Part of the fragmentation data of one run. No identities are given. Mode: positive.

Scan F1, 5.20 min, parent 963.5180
183.1490:0.101; 211.1437:0.078; 230.1134:0.101; 280.2024:0.078; 308.1601:0.079; 308.1974:0.251; 331.1615:0.071; 391.2350:0.196; 409.2453:0.284; 519.2921:0.199; 537.3022:0.340; 594.3523:0.101; 610.3548:0.095; 620.3393:0.188; 638.3502:0.613; 735.4026:0.196; 753.4124:1.000; 848.4485:0.124

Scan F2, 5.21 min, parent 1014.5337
183.1492:0.127; 213.1236:0.361; 278.1510:0.092; 296.1613:0.140; 367.2348:0.096; 395.2307:0.183; 478.2664:0.174; 508.3134:0.092; 542.2652:0.180; 655.3491:0.188; 661.3372:0.094; 689.3343:0.129; 710.4226:0.119; 738.4193:0.171; 774.4220:0.161; 802.4167:0.676; 950.5351:0.098; 1014.5310:1.000

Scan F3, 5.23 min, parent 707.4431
87.0392:0.041; 87.0459:0.243; 89.0546:0.163; 89.0616:1.000; 101.0618:0.021; 117.0935:0.023; 131.0731:0.053; 133.0762:0.071; 133.0889:0.547; 175.1008:0.033; 177.1163:0.099; 221.1439:0.023

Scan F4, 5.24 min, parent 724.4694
87.0454:0.260; 89.0611:1.000; 101.0613:0.021; 117.0929:0.023; 131.0725:0.057; 133.0882:0.645; 147.1041:0.024; 175.0998:0.040; 177.1154:0.133; 221.1426:0.038

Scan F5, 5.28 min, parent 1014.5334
183.1493:0.139; 213.1237:0.338; 278.1507:0.093; 296.1616:0.147; 367.2345:0.116; 395.2307:0.210; 478.2673:0.143; 508.3137:0.102; 542.2656:0.185; 655.3498:0.179; 661.3406:0.092; 689.3320:0.130; 710.4226:0.119; 738.4186:0.150; 774.4218:0.152; 802.4169:0.668; 950.5333:0.083; 1014.5316:1.000

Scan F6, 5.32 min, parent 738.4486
87.0453:0.175; 89.0610:0.342; 103.0405:1.000; 103.0768:0.030; 117.0565:0.028; 117.0928:0.020; 131.0724:0.051; 133.0881:0.213; 147.0676:0.081; 163.0993:0.026; 175.0997:0.023; 177.1153:0.044; 191.0949:0.027; 207.1266:0.031; 235.1222:0.046; 738.4597:0.025

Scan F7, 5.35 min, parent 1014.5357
183.1494:0.134; 213.1237:0.339; 278.1510:0.097; 296.1615:0.123; 367.2346:0.095; 395.2308:0.200; 478.2666:0.163; 542.2654:0.151; 655.3492:0.179; 661.3393:0.107; 689.3345:0.122; 710.4238:0.089; 738.4185:0.155; 774.4224:0.169; 802.4173:0.725; 901.4460:0.108; 950.5338:0.094; 1014.5317:1.000

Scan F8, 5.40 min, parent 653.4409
84.0815:0.040; 86.0968:0.036; 87.0446:0.167; 88.0480:0.040; 89.0603:1.000; 90.0637:0.229; 91.0647:0.096; 101.0604:0.058; 103.0761:0.037; 131.0713:0.034; 133.0869:0.495; 134.0904:0.200; 135.0919:0.096; 136.0949:0.022; 147.1027:0.041; 177.1140:0.078; 178.1172:0.040

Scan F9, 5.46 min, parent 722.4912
86.0982:0.040; 87.0391:0.034; 87.0458:0.228; 89.0546:0.159; 89.0615:1.000; 101.0617:0.058; 103.0775:0.065; 129.0939:0.029; 131.0731:0.060; 133.0761:0.075; 133.0888:0.582; 147.1049:0.110; 175.1008:0.037; 177.1162:0.135; 191.1322:0.033; 221.1439:0.036; 283.1836:0.023; 677.4499:0.031

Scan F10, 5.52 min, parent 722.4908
87.0453:0.175; 89.0609:1.000; 101.0613:0.043; 103.0768:0.048; 129.0930:0.022; 131.0723:0.043; 133.0880:0.659; 147.1039:0.056; 175.0993:0.029; 177.1152:0.130; 191.1310:0.035; 221.1425:0.036; 677.4451:0.023

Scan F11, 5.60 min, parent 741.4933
86.0611:0.024; 87.0453:0.203; 88.0488:0.058; 89.0610:1.000; 90.0644:0.247; 91.0654:0.079; 101.0613:0.049; 103.0770:0.030; 131.0724:0.038; 132.0748:0.023; 133.0881:0.543; 134.0914:0.192; 135.0927:0.085; 147.1034:0.024; 148.1070:0.023; 177.1153:0.079; 178.1190:0.053; 179.1188:0.023

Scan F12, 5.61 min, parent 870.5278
103.0396:1.000; 103.0759:0.030; 117.0553:0.031; 117.0919:0.041; 129.0920:0.023; 131.0712:0.070; 133.0868:0.347; 147.0662:0.102; 163.0978:0.031; 175.0983:0.043; 177.1136:0.079; 191.0930:0.040; 207.1247:0.040; 221.1404:0.023; 235.1198:0.072; 279.1465:0.027; 323.1716:0.022; 870.5353:0.074

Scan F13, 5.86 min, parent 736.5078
87.0453:0.202; 89.0610:1.000; 101.0612:0.087; 103.0769:0.107; 116.0724:0.032; 129.0929:0.030; 131.0725:0.043; 133.0880:0.550; 147.1040:0.144; 175.0996:0.022; 177.1152:0.097; 191.1311:0.064; 221.1425:0.028; 235.1585:0.031

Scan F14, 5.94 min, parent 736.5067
87.0453:0.176; 89.0610:1.000; 90.0644:0.036; 101.0613:0.075; 103.0769:0.072; 129.0930:0.026; 131.0724:0.043; 133.0881:0.629; 134.0914:0.024; 147.1040:0.083; 177.1153:0.113; 191.1312:0.044; 221.1426:0.025; 235.1584:0.023

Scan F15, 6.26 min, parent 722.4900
87.0453:0.202; 89.0610:1.000; 101.0612:0.156; 103.0769:0.155; 129.0931:0.030; 131.0723:0.034; 133.0881:0.536; 145.0883:0.026; 147.1040:0.210; 175.0996:0.023; 177.1153:0.102; 191.1312:0.070; 205.1473:0.024; 235.1585:0.036; 249.1744:0.024

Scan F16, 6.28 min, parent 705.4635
87.0454:0.205; 89.0610:1.000; 101.0613:0.147; 103.0769:0.119; 129.0931:0.027; 131.0725:0.033; 133.0881:0.442; 147.1040:0.154; 177.1154:0.062; 191.1313:0.046

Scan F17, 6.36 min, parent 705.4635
87.0452:0.174; 89.0608:1.000; 101.0611:0.105; 103.0768:0.082; 129.0929:0.022; 131.0721:0.034; 133.0879:0.500; 147.1038:0.097; 177.1150:0.067; 191.1309:0.035

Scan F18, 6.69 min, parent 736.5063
87.0454:0.206; 89.0610:1.000; 101.0613:0.199; 103.0406:0.025; 103.0770:0.232; 117.0928:0.021; 129.0931:0.031; 131.0725:0.031; 133.0882:0.473; 145.0885:0.026; 147.1040:0.200; 161.1201:0.033; 177.1154:0.063; 189.1154:0.021; 191.1312:0.075; 205.1475:0.050; 235.1586:0.029; 249.1747:0.032

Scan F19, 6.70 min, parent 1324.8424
117.0917:0.054; 127.0762:0.036; 129.0918:0.038; 131.0712:0.086; 133.0868:1.000; 147.1020:0.025; 175.0983:0.075; 177.1135:0.259; 219.1246:0.021; 221.1404:0.078; 265.1690:0.024; 283.1789:0.046; 309.1923:0.021; 371.2319:0.021; 1324.8519:0.180

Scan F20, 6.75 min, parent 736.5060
87.0453:0.180; 89.0610:1.000; 101.0612:0.185; 103.0769:0.199; 129.0931:0.029; 131.0723:0.026; 133.0881:0.431; 145.0883:0.027; 147.1040:0.258; 177.1153:0.062; 191.1311:0.089; 205.1473:0.042; 235.1584:0.029; 249.1742:0.029

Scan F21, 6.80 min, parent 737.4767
85.0659:0.020; 87.0453:0.218; 89.0609:1.000; 90.0644:0.063; 101.0612:0.077; 102.0689:0.028; 103.0769:0.077; 117.0927:0.029; 129.0930:0.027; 131.0723:0.036; 133.0880:0.570; 134.0914:0.053; 147.1039:0.092; 148.1072:0.020; 175.0994:0.022; 177.1152:0.120; 191.1310:0.039; 221.1424:0.032

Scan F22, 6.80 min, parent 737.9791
87.0453:0.220; 89.0610:1.000; 90.0644:0.071; 101.0612:0.059; 102.0690:0.023; 103.0769:0.054; 117.0927:0.027; 129.0930:0.025; 131.0725:0.043; 133.0881:0.539; 134.0915:0.063; 147.1040:0.061; 177.1153:0.119; 191.1313:0.027; 221.1424:0.025

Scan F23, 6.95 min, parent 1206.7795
117.0917:0.037; 129.0919:0.058; 131.0713:0.096; 133.0869:1.000; 134.0902:0.134; 147.1029:0.058; 175.0981:0.075; 177.1136:0.250; 178.1178:0.039; 191.1296:0.039; 221.1405:0.058; 235.1555:0.030; 265.1666:0.022; 283.1761:0.030; 323.2088:0.020

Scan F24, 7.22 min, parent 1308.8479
117.0918:0.036; 127.0763:0.041; 129.0919:0.065; 131.0712:0.082; 131.1077:0.026; 133.0869:1.000; 147.1028:0.095; 173.1186:0.023; 175.0981:0.069; 177.1137:0.241; 191.1294:0.073; 221.1408:0.059; 235.1565:0.028; 239.1514:0.029; 265.1676:0.024; 279.1833:0.030; 283.1791:0.029; 1308.8574:0.216

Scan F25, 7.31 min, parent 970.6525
101.0603:0.269; 103.0396:0.040; 103.0760:0.263; 117.0919:0.043; 129.0919:0.085; 131.0712:0.067; 133.0868:1.000; 145.0869:0.053; 147.1026:0.424; 161.1184:0.046; 175.0980:0.044; 177.1137:0.191; 189.1134:0.048; 191.1295:0.169; 205.1453:0.066; 235.1567:0.064; 249.1720:0.057; 970.6509:0.167

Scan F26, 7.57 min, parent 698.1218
85.0660:0.039; 87.0453:0.328; 89.0610:1.000; 90.0644:0.054; 101.0612:0.068; 102.0690:0.096; 113.0615:0.025; 117.0927:0.060; 124.0826:0.054; 129.0930:0.047; 131.0724:0.039; 133.0881:0.583; 134.0914:0.043; 146.0960:0.032; 147.1040:0.036; 175.0996:0.027; 177.1153:0.159; 221.1424:0.034

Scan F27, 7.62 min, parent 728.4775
85.0660:0.029; 87.0453:0.283; 89.0610:1.000; 90.0644:0.049; 101.0612:0.074; 102.0691:0.023; 103.0769:0.038; 117.0928:0.034; 129.0931:0.049; 131.0723:0.038; 133.0881:0.559; 134.0914:0.046; 147.1040:0.047; 175.0989:0.021; 177.1153:0.148; 191.1309:0.023; 221.1424:0.025

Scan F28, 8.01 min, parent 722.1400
85.0660:0.039; 87.0453:0.357; 89.0610:1.000; 90.0645:0.055; 101.0613:0.100; 102.0690:0.103; 103.0769:0.040; 109.0767:0.034; 117.0928:0.056; 124.0827:0.051; 129.0930:0.061; 131.0724:0.052; 133.0881:0.616; 134.0914:0.036; 146.0960:0.032; 147.1039:0.054; 177.1153:0.193; 221.1423:0.046

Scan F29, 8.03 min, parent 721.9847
85.0661:0.039; 87.0454:0.362; 89.0610:1.000; 90.0645:0.036; 101.0613:0.096; 102.0691:0.115; 109.0771:0.039; 117.0929:0.050; 124.0826:0.072; 129.0931:0.055; 131.0725:0.046; 131.0906:0.039; 133.0881:0.629; 146.0960:0.041; 147.1039:0.042; 177.1154:0.197; 191.1313:0.035; 221.1428:0.050

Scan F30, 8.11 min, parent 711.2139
85.0659:0.033; 87.0452:0.372; 89.0609:1.000; 90.0643:0.040; 101.0611:0.059; 102.0690:0.142; 103.0404:0.030; 113.0613:0.030; 117.0927:0.061; 124.0826:0.091; 129.0930:0.058; 131.0724:0.038; 133.0879:0.589; 134.0916:0.031; 146.0959:0.053; 147.1038:0.031; 177.1152:0.190; 221.1425:0.047

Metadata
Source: Burkholderia
MS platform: Orbitrap ID-X
Study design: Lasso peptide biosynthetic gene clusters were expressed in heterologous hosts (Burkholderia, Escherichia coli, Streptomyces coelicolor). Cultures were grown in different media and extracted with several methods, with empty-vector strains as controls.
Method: Orbitrap ID-X LC-MS/MS
Extract: XAD resin
Medium: M9
Title: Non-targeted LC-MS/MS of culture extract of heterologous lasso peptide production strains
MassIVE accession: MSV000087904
